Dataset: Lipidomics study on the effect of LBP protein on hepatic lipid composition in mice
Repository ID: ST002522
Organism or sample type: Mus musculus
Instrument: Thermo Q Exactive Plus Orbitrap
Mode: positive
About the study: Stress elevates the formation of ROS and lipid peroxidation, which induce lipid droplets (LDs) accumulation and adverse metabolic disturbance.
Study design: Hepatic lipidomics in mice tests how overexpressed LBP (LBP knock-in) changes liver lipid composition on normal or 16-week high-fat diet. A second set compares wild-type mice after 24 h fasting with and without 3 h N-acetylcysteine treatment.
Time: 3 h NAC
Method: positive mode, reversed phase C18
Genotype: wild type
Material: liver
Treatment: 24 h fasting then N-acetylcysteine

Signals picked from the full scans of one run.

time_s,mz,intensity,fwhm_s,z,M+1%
57,268.103,9.7e6,5,1,11
57,291.069,5.7e6,7,1,10
57,365.105,3.9e6,7,1,14
57,250.093,2.0e6,5,-,-
57,531.309,2.0e6,8,1,28
57,264.144,1.5e6,12,1,10
57,418.156,1.4e6,5,-,-
57,382.179,1.1e6,5,-,-
57,277.089,1.0e6,7,-,-
57,250.128,8.0e5,7,-,-
57,417.245,7.6e5,4,-,-
58,307.043,6.9e6,7,1,12
58,210.133,4.4e6,7,-,-
58,244.079,2.5e6,8,1,8
58,295.066,2.4e6,5,-,-
58,514.283,1.4e6,8,1,32
58,282.119,1.4e6,5,-,-
58,480.277,1.3e6,8,1,34
58,427.108,1.3e6,5,-,-
58,246.133,1.3e6,9,-,-
58,240.053,8.0e5,8,-,-
58,266.074,7.7e5,8,-,-
59,533.325,4.5e6,9,1,34
59,463.183,1.7e6,7,1,27
59,246.169,1.5e6,12,1,13
59,498.287,1.2e6,9,1,26
59,381.078,1.0e6,8,-,-
59,462.266,7.8e5,9,-,-
61,232.115,2.1e6,7,1,10
61,213.159,1.9e6,10,1,12
61,479.159,9.1e5,16,-,-
61,257.147,8.2e5,6,-,-
61,460.378,8.1e5,10,1,37
62,430.367,1.1e6,10,1,34
62,205.097,1.1e6,10,-,-
62,432.383,8.1e5,10,1,34
62,303.177,8.1e5,8,-,-
63,262.237,1.2e7,10,1,16
63,306.263,2.8e6,9,1,17
63,269.201,2.6e6,8,1,24
